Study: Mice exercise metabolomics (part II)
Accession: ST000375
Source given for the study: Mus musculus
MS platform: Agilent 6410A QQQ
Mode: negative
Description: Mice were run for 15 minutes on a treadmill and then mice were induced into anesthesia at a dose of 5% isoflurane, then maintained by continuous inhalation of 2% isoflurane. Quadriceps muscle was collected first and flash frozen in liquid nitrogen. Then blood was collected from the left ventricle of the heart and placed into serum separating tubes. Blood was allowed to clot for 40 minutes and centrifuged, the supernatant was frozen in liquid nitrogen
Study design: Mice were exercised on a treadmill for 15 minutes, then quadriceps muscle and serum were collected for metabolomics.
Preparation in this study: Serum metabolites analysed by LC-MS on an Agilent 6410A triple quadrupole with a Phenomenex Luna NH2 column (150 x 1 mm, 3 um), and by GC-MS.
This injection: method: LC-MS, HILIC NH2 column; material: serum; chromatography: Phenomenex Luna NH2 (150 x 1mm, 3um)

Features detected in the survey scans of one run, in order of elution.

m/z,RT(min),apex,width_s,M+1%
261.129,31.61,7.9e2,15,-
272.887,31.63,1.5e3,16,-
233.000,31.63,1.2e3,13,-
271.089,31.64,1.1e3,35,-
329.097,31.64,9.9e2,16,-
173.963,31.66,8.6e2,9,-
209.935,31.68,1.6e3,4,-
326.032,31.68,1.2e3,19,-
352.857,31.68,7.9e2,11,-
235.186,31.69,1.2e3,59,-
330.981,31.69,9.5e2,15,-
257.928,31.69,9.0e2,14,-
130.993,31.71,9.0e2,9,-
211.068,31.73,7.9e2,10,-
272.885,31.74,1.2e3,10,-
275.110,31.74,7.8e2,16,-
134.898,31.76,2.2e3,145,-
160.844,31.76,9.2e2,10,-
214.917,31.76,8.3e2,13,-
234.927,31.78,1.9e3,12,-
177.045,31.78,1.4e3,28,-
227.203,31.78,1.3e3,13,-
248.049,31.79,1.9e3,27,-
265.153,31.79,8.9e2,13,-
253.021,31.79,8.2e2,4,-
336.904,31.81,1.5e3,9,-
209.074,31.81,1.3e3,11,-
339.038,31.83,1.7e3,51,28
227.206,31.83,1.3e3,27,-
257.822,31.83,9.0e2,12,-
280.988,31.83,7.4e2,44,-
694.959,31.84,9.2e2,318,-
261.138,31.84,8.0e2,13,-
256.240,31.86,1.7e3,46,-
241.222,31.86,8.7e2,25,-
250.046,31.86,7.7e2,8,-
284.271,31.88,1.0e3,162,-
233.927,31.91,1.9e3,28,-
121.035,31.91,9.6e2,8,-
265.148,31.91,9.0e2,9,-
331.107,31.93,8.0e2,9,-
195.039,31.94,8.1e2,31,-
329.098,31.98,1.4e3,11,-
250.043,31.99,8.7e2,17,-
173.961,32.01,1.2e3,39,-
336.901,32.03,1.6e3,60,31
330.084,32.03,1.0e3,38,-
177.044,32.04,1.5e3,46,-
136.896,32.04,1.0e3,60,-
286.102,32.04,8.1e2,18,-
262.067,32.06,9.3e2,46,-
214.916,32.06,8.6e2,37,-
332.921,32.06,8.1e2,20,-
487.292,32.08,7.9e2,20,-
143.111,32.09,2.0e3,77,-
364.889,32.09,1.1e3,14,-
256.237,32.09,1.1e3,10,-
292.895,32.11,1.1e3,97,-
339.035,32.13,1.6e3,31,-
287.914,32.13,1.4e3,22,-
234.004,32.14,8.6e2,48,-
330.977,32.16,8.6e2,6,-
195.813,32.18,1.4e3,17,-
180.994,32.18,8.5e2,11,-
330.080,32.18,7.7e2,5,-
209.069,32.19,1.5e3,39,-
339.039,32.19,1.5e3,8,-
276.050,32.19,7.9e2,18,-
253.015,32.19,7.5e2,12,-
225.083,32.21,9.5e2,15,-
275.110,32.21,8.2e2,25,-
262.064,32.21,8.0e2,13,-
230.988,32.24,1.0e3,37,-
365.031,32.24,9.1e2,62,-
196.906,32.24,8.0e2,21,-
250.981,32.26,1.0e3,32,-
253.020,32.26,7.5e2,8,-
209.937,32.29,1.6e3,90,-
227.205,32.29,1.6e3,70,-
326.030,32.29,1.2e3,31,-
257.930,32.29,8.1e2,39,-
195.036,32.29,7.7e2,9,-
271.158,32.31,8.1e2,15,-
332.919,32.33,9.7e2,14,-
196.909,32.36,7.9e2,16,-
248.046,32.38,2.1e3,48,-
271.088,32.38,1.2e3,47,-
287.912,32.39,1.3e3,9,-
272.886,32.41,1.2e3,47,-
180.992,32.41,8.4e2,4,-
255.823,32.44,8.5e2,13,-
257.821,32.44,7.5e2,8,-
195.814,32.46,1.5e3,28,-
310.902,32.46,9.0e2,36,-
170.836,32.46,7.4e2,48,-
234.925,32.48,1.5e3,21,-
326.035,32.48,1.1e3,13,-
341.036,32.48,9.4e2,31,-
250.042,32.48,9.3e2,15,-
214.919,32.48,7.9e2,31,-
968.004,32.48,7.5e2,30,-
263.058,32.49,1.8e3,105,-
225.081,32.49,9.2e2,25,-
162.842,32.49,8.5e2,84,-
248.049,32.51,2.2e3,13,-
345.093,32.51,1.5e3,101,-
271.163,32.51,8.6e2,24,-
280.986,32.51,8.3e2,8,-
144.071,32.51,7.6e2,9,-
129.095,32.53,1.1e3,41,-
364.892,32.54,1.3e3,55,-
331.105,32.54,9.4e2,17,-
199.807,32.54,9.3e2,32,-
121.033,32.56,1.1e3,43,-
253.017,32.56,8.7e2,32,-
180.995,32.58,1.1e3,10,-
262.067,32.58,8.6e2,14,-
233.927,32.59,1.8e3,94,-
744.954,32.59,1.1e3,113,-
329.099,32.59,1.0e3,26,-
174.062,32.59,8.7e2,23,-
327.021,32.63,1.3e3,20,-
316.066,32.63,1.0e3,10,-
234.006,32.63,9.2e2,86,-
194.908,32.64,2.1e3,9,-
274.056,32.64,1.8e3,4,-
265.151,32.64,9.4e2,21,-
310.906,32.66,9.7e2,8,-
330.977,32.66,9.5e2,24,-
233.045,32.69,8.4e2,5,-
209.074,32.71,1.4e3,14,-
250.982,32.71,1.0e3,18,-
180.993,32.71,8.8e2,17,-
141.019,32.71,8.1e2,26,-
806.990,32.73,1.1e3,193,-
211.934,32.73,8.1e2,48,-
134.896,32.74,1.8e3,13,-
394.974,32.74,8.2e2,9,-
255.827,32.76,7.9e2,24,-
327.024,32.79,1.0e3,9,-
275.113,32.79,9.1e2,16,-
286.108,32.79,8.1e2,32,-
339.038,32.81,1.6e3,52,-
271.090,32.81,1.3e3,29,-
211.936,32.81,8.0e2,40,-
257.824,32.83,9.1e2,26,-
313.909,32.83,7.5e2,20,-
262.064,32.84,8.2e2,22,-
280.989,32.84,8.0e2,9,-
332.917,32.86,8.1e2,35,-
162.844,32.86,7.9e2,14,-
214.918,32.88,1.1e3,15,-
160.845,32.88,8.1e2,24,-
255.826,32.88,8.0e2,62,-
418.075,32.88,7.8e2,5,-
263.057,32.91,1.9e3,33,-
331.103,32.91,9.7e2,13,-
177.045,32.93,1.5e3,9,-
211.067,32.93,9.4e2,49,-
261.130,32.93,8.8e2,7,-
341.040,32.93,8.7e2,14,-
195.037,32.94,1.1e3,17,-
257.925,32.94,7.7e2,21,-
276.051,32.96,7.5e2,10,-
185.157,32.96,7.5e2,52,-
180.995,32.98,8.6e2,14,-
330.977,32.98,7.4e2,7,-
235.184,32.99,1.1e3,72,-
388.136,32.99,7.8e2,45,-
345.095,33.01,1.2e3,14,-
744.955,33.01,9.6e2,97,-
241.219,33.01,9.1e2,22,-
331.110,33.01,8.4e2,7,-
272.888,33.03,1.2e3,22,-
136.894,33.03,1.1e3,109,-
162.842,33.03,8.2e2,23,-
288.071,33.03,7.9e2,51,-
177.042,33.08,1.6e3,14,-
284.267,33.09,7.7e2,7,-
287.915,33.11,1.4e3,94,-
316.066,33.11,8.4e2,21,-
171.141,33.13,1.8e3,10,-
330.086,33.13,1.1e3,36,-
293.178,33.13,7.7e2,13,-
250.986,33.14,9.3e2,10,-
196.908,33.14,8.7e2,46,-
292.896,33.14,7.5e2,13,-
227.203,33.16,1.5e3,10,25
136.940,33.16,1.2e3,11,-
250.046,33.16,9.4e2,13,-
331.104,33.16,9.3e2,26,-
310.903,33.18,7.8e2,33,-
880.030,33.18,7.7e2,11,-
209.070,33.19,1.5e3,62,-
174.959,33.19,1.0e3,43,-
230.990,33.19,9.5e2,76,-
314.908,33.19,8.9e2,41,-
262.068,33.19,8.2e2,22,-
141.019,33.19,8.2e2,29,-
705.991,33.19,7.7e2,15,-
